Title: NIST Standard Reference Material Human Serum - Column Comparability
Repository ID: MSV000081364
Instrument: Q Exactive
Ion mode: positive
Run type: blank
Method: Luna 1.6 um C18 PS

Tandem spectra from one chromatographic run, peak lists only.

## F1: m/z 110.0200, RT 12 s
87.0041;1000 96.0093;125 88.0042;121 97.0095;94 77.9988;46 86.0065;36 72.9373;26 90.9477;25

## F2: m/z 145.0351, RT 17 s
122.0192;1000 121.9661;579 84.9598;347 62.9294;111 102.9702;106 97.0076;93 120.9808;71 72.0446;64 103.9554;47 59.0608;41 118.9675;38 128.0705;36 116.9720;28 145.0352;20

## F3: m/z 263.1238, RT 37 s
263.1236;1000 71.0606;186 237.9084;178 169.0341;165 84.9599;122 239.9046;48 257.9160;43 235.9130;43 253.8802;38 222.9606;32 239.9294;31 151.0249;26 186.8241;25 226.8945;24 206.2461;23

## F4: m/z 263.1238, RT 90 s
263.1238;1000 71.0607;191 237.9092;189 84.9598;161 169.0345;139 239.9057;53 253.8815;48 255.9181;41 245.9408;39 86.8823;31 239.9342;31 116.9722;29

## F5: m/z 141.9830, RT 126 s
79.0180;1000 88.0232;855 113.9637;824 131.9742;549 120.0236;543 118.9674;419 72.9374;394 90.9477;276 97.0076;131 108.9583;108 56.9427;100 116.9719;99 70.0127;82 56.9653;77 97.0284;62 59.9306;49 141.9837;49 139.9876;45 102.0129;31 100.9566;30 136.9531;24 112.9667;23 55.9349;21 130.9775;21 117.9798;20

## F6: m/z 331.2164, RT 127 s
331.2166;1000 270.2424;160 308.8682;35 285.8533;34 316.1943;25 301.1686;24 308.9005;23 244.8880;21 266.8729;19 284.8837;18 174.1279;16 303.8633;13 226.2166;7 269.2670;7 88.0755;7 315.1868;5

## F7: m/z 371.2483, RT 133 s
371.2484;1000 268.2632;463 355.2162;110 356.2238;96 269.2669;48 280.8131;35 89.0596;27 88.0760;16 214.1592;14 347.8171;14 341.1982;10 69.0702;10 95.0853;10 355.2528;9 171.1135;9

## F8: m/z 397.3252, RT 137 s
379.3140;1000 397.3248;241 380.3169;133 69.0451;32

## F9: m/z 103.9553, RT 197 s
62.9295;1000

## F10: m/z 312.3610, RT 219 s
312.3608;1000 73.0288;56 87.0439;51 268.2633;47 60.0812;37 102.9622;30 217.1391;29 276.8394;28 53.0491;22 57.0707;22

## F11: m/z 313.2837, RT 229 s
313.2840;1000 89.0597;120 103.0390;62 133.0859;61 73.0285;57 75.0032;49

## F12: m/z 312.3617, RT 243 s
312.3612;1000 73.0286;43 239.1489;37 107.9672;33 89.0596;30 250.1740;30 106.0420;29 60.0810;29

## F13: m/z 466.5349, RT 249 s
466.5341;1000 255.2313;532 227.2004;106 256.2360;49 90.9766;46 197.0129;37 362.4420;35 115.9733;32 272.1539;32 89.0594;31 272.7579;31 233.1787;30 233.1520;28

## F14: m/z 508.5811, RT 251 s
508.5824;1000 90.9766;149 257.2535;33 413.0360;33 210.9205;32 190.2316;31 204.0123;31 319.1326;31 109.9635;30 113.9423;29

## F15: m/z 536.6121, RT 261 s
536.6154;1000 282.2785;179 280.2627;56 281.2951;47 299.3050;45 233.7651;36 115.1411;27 225.2186;26

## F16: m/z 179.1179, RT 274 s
116.9718;1000 139.9877;403 111.9683;204 129.9790;96 113.9635;84 98.9611;73 157.9744;57 148.9621;51 131.9747;51 138.1022;49 57.9352;43 139.0976;34 139.9637;31 70.9422;29

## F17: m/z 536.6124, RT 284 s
536.6151;1000 282.2783;771 281.2948;171 299.3047;103 57.0706;35 90.9766;34 517.3270;34 64.9778;33 381.8048;33 102.8874;31 395.9857;30 179.9064;28 107.1306;27 93.9846;26

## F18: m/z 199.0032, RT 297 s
158.1539;1000 148.9770;566 199.0039;319 90.9766;295 74.0966;175 62.9821;118 102.0912;87 171.9933;30 129.9875;26 177.0084;24

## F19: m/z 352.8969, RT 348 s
90.9765;1000 80.9479;978 158.9641;304 230.1397;292 216.9226;153 270.0602;94 124.0869;71 226.9527;66 311.0866;37 263.1248;21 64.9781;21

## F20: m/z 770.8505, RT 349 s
226.9514;1000 158.9640;532 90.9765;466 362.9262;202 430.9136;78 294.9377;43 89.0596;27 242.9250;23

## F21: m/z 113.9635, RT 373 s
71.0293;1000 91.0011;753 72.9373;393 80.0345;287 90.9476;189 91.9995;146 100.0062;116 83.0604;104 81.9959;57 99.0060;56 90.0007;54 113.9636;51 108.9581;46 100.0241;46 55.9348;41 62.0239;29 91.0574;25 71.9404;24

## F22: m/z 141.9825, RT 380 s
79.0179;1000 88.0231;796 113.9636;391 131.9741;232 72.9373;181 90.9476;127 70.0127;103 56.9652;90 120.0235;86 118.9674;80 97.0283;44 108.9582;43 56.9426;41 97.0075;21 116.9719;21

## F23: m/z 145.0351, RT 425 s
122.0191;1000 84.9597;513 121.9661;458 102.9702;164 120.9807;105 97.0075;103 62.9294;81 72.0446;53 103.9555;38 118.9673;36 116.9721;27 128.0706;27 56.9652;24 145.0349;22

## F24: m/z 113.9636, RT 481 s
91.0574;1000 72.9374;393 90.9477;237 73.0471;204 55.9349;94 108.9583;78 113.9637;57 71.9405;32 93.0366;28 71.0294;25

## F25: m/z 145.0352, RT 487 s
122.0192;1000 84.9598;481 121.9661;422 102.9702;158 120.9808;109 97.0076;93 62.9294;71 103.9555;38 72.0446;33 118.9674;32 56.9652;23 116.9723;21 145.0350;21

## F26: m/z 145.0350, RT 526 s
122.0191;1000 84.9597;473 121.9660;383 102.9702;157 120.9808;109 97.0075;85 62.9294;59 103.9556;30 118.9672;29 116.9723;26 72.0446;26 145.0351;24

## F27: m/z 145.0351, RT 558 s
122.0192;1000 84.9597;483 121.9661;344 102.9702;148 120.9808;101 97.0076;97 62.9294;58 118.9673;34 103.9556;28 72.0446;25 116.9720;24

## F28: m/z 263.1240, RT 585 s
263.1237;1000 237.9086;302 71.0606;251 84.9597;102 169.0349;98 237.2747;57 76.0109;54 127.9915;50

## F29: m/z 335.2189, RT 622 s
335.2184;1000 288.8791;135 270.8686;108 230.8744;51 277.1780;40 71.0604;22 220.7567;21 93.9826;21 125.0873;21

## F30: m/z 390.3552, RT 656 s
344.3500;1000 345.3534;132 390.3562;103 89.0598;44 343.3484;43

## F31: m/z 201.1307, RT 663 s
201.1311;1000 178.0036;123 132.9693;52 128.1430;45 149.9845;45 91.9280;41 159.1568;40 178.9749;35 150.9794;31 116.9745;25 50.9920;19

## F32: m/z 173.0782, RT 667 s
173.0784;1000 131.0796;80 148.9773;56 155.0632;53 100.1118;53 150.9746;50 113.0707;45 126.9967;40 114.0907;39 165.9700;38 66.9908;32

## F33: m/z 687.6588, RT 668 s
687.6584;1000 255.2307;103 101.0708;51 437.9168;38 91.9280;35 157.8935;33 394.1688;33 181.0378;32 153.8381;31 94.9846;29 97.9012;26
